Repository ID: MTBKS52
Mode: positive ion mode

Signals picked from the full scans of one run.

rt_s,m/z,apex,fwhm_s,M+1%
885,546.499,1.7e1,4,-
885,566.551,1.4e1,5,-
885,569.595,7.4e0,3,-
885,110.017,1.8e1,4,-
885,574.521,1.6e1,4,-
885,537.509,1.0e1,5,-
885,664.640,9.1e0,3,-
886,483.264,2.3e1,4,-
886,639.124,2.1e1,12,-
886,685.107,1.8e1,4,-
886,117.960,1.4e1,3,-
886,101.010,1.2e1,8,-
886,140.995,4.4e1,3,-
886,271.597,1.1e1,4,-
886,167.976,8.1e0,4,-
887,284.907,3.1e1,4,-
887,149.027,8.1e0,6,-
887,663.663,7.1e0,5,-
887,620.599,2.0e1,7,-
887,286.907,1.8e1,5,-
887,101.505,1.4e1,5,-
887,579.552,9.1e0,3,-
888,536.164,1.1e1,4,156
888,715.201,9.6e0,4,-
888,643.107,7.1e0,3,-
889,592.584,2.0e1,5,-
889,524.505,1.9e1,4,-
889,646.626,1.7e1,4,-
889,492.457,1.6e1,6,-
889,580.194,1.0e1,4,-
889,539.534,1.2e1,6,-
890,560.505,1.2e1,14,-
890,540.420,1.2e1,7,-
890,656.608,8.1e0,4,-
890,840.524,7.1e0,4,-
890,702.654,7.0e0,4,-
890,284.913,3.4e1,19,-
890,114.015,1.1e1,5,-
891,165.992,2.6e1,5,-
891,167.983,8.1e0,4,-
891,592.571,2.1e1,8,-
892,839.509,9.1e0,8,-
893,188.981,9.1e0,7,-
893,552.547,2.6e1,5,-
893,542.200,1.6e1,8,-
894,140.998,5.3e1,9,-
894,578.561,2.4e1,4,-
894,482.467,2.2e1,4,-
894,593.575,1.5e1,4,-
894,158.960,9.1e0,7,-
894,485.289,2.3e1,6,-
894,602.562,1.7e1,6,-
895,584.507,1.8e1,4,-
895,138.978,1.8e1,7,-
895,549.517,1.0e1,6,-
895,140.959,9.1e0,6,-
895,291.606,7.1e0,3,-
895,100.013,2.6e1,6,-
895,100.958,1.5e1,8,-
895,682.138,9.4e0,3,-
896,336.312,1.1e1,4,-
896,496.473,2.4e1,8,-
896,596.592,2.2e1,5,-
896,624.632,1.8e1,4,-
897,662.643,2.0e1,4,-
897,512.521,1.7e1,2,-
897,646.621,1.6e1,8,-
897,113.516,1.1e1,10,-
897,408.353,8.1e0,4,-
897,718.686,7.1e0,5,-
897,604.581,2.2e1,5,-
897,518.474,1.6e1,5,-
897,102.127,1.1e1,10,-
898,115.968,4.5e1,7,-
898,580.583,2.8e1,8,-
898,508.263,2.7e1,4,-
898,182.186,1.6e1,5,-
898,114.018,1.2e1,8,-
898,521.492,9.7e0,3,-
898,124.966,9.1e0,3,-
898,125.972,8.1e0,6,-
898,131.530,7.8e0,7,-
898,223.986,3.4e1,7,-
898,520.479,2.3e1,4,-
898,256.912,1.8e1,4,-
898,271.101,1.1e1,5,-
898,542.555,9.6e0,6,-
899,142.989,3.0e1,5,-
899,632.599,1.9e1,6,-
899,631.599,1.5e1,5,-
899,102.505,1.3e1,4,-
899,145.956,5.0e1,7,-
899,574.523,2.0e1,5,-
900,548.509,2.3e1,6,-
900,650.648,2.0e1,7,-
900,546.492,1.9e1,11,-
900,715.180,1.2e1,4,-
900,856.505,1.1e1,4,-
900,314.274,4.7e1,5,-
900,117.963,2.9e1,9,-
900,468.292,1.5e1,5,-
900,479.432,7.0e0,4,-
901,241.889,3.1e1,12,-
901,304.971,1.8e1,6,-
901,495.470,1.3e1,5,-
901,103.959,1.2e1,7,-
901,532.472,2.3e1,4,-
901,606.581,2.3e1,6,-
901,494.824,1.7e1,5,-
901,547.502,1.2e1,6,-
901,424.358,1.2e1,5,-
902,542.218,2.8e1,3,-
902,494.459,2.5e1,8,-
902,245.881,4.6e1,15,-
902,339.164,2.7e1,2,-
902,606.603,2.4e1,6,-
902,508.502,2.2e1,3,-
902,518.455,1.7e1,5,-
902,167.983,1.2e1,3,-
902,490.446,8.1e0,3,-
903,562.531,2.8e1,4,-
903,338.339,2.6e1,4,-
903,619.583,1.9e1,6,-
903,466.425,1.7e1,8,-
903,146.985,1.6e1,7,-
903,603.549,1.4e1,7,-
903,485.281,4.8e1,10,-
903,608.608,2.9e1,8,-
903,526.519,2.1e1,3,-
903,565.563,1.6e1,4,-
903,558.488,1.6e1,5,-
903,660.636,1.5e1,9,-
903,380.333,1.3e1,5,-
904,572.495,1.9e1,6,-
904,637.637,1.7e1,5,-
904,581.581,1.4e1,8,-
904,467.273,5.0e1,11,31
904,284.913,4.6e1,10,-
904,124.965,2.1e1,10,-
905,508.270,4.4e1,8,-
905,223.989,3.8e1,11,-
905,578.557,3.0e1,4,-
905,286.906,2.2e1,14,-
905,544.484,1.9e1,5,-
905,595.601,1.9e1,13,-
905,591.560,1.8e1,7,-
905,523.505,1.5e1,4,-
905,643.124,1.5e1,3,-
905,620.614,3.5e1,4,-
905,536.503,3.4e1,6,-
905,523.234,2.3e1,4,-
905,113.967,1.6e1,6,-
905,640.150,7.1e0,6,-
906,101.509,3.4e1,8,-
906,622.625,2.8e1,6,-
906,110.017,2.6e1,25,-
906,313.897,1.8e1,4,-
906,927.230,1.7e1,5,-
906,102.512,1.2e1,5,-
906,674.633,1.1e1,3,-
906,178.992,8.1e0,4,-
906,145.953,3.9e1,4,-
906,550.522,2.8e1,3,-
906,548.505,2.5e1,5,-
906,100.960,2.2e1,3,-
906,544.194,1.4e1,7,-
906,112.078,1.3e1,3,-
907,245.881,4.9e1,3,-
907,543.200,4.6e1,20,-
907,632.600,2.3e1,3,-
907,551.552,1.4e1,4,-
907,530.338,1.1e1,4,-
907,449.260,3.6e1,18,-
907,594.582,3.0e1,5,-
907,539.197,2.1e1,5,86
907,103.955,1.4e1,8,-
907,526.426,1.2e1,4,-
907,542.437,1.1e1,3,-
907,716.179,7.1e0,5,-
908,314.273,5.2e1,5,-
908,524.519,3.5e1,6,-
908,100.957,2.6e1,6,-
908,602.553,1.9e1,3,-
908,304.965,1.8e1,4,-
908,563.531,1.6e1,5,-
908,291.618,1.5e1,8,-
908,111.275,1.3e1,6,-
908,516.451,1.1e1,5,-
908,438.373,9.2e0,3,-
908,991.546,9.1e0,6,-
908,564.533,2.5e1,5,-
908,523.488,2.4e1,4,-
908,534.490,2.4e1,3,-
908,580.199,2.1e1,5,-
908,574.521,2.0e1,3,-
908,549.508,1.5e1,5,-
908,633.613,1.4e1,5,-
908,573.498,1.1e1,5,-
909,223.992,3.8e1,3,-
909,550.516,3.0e1,3,-
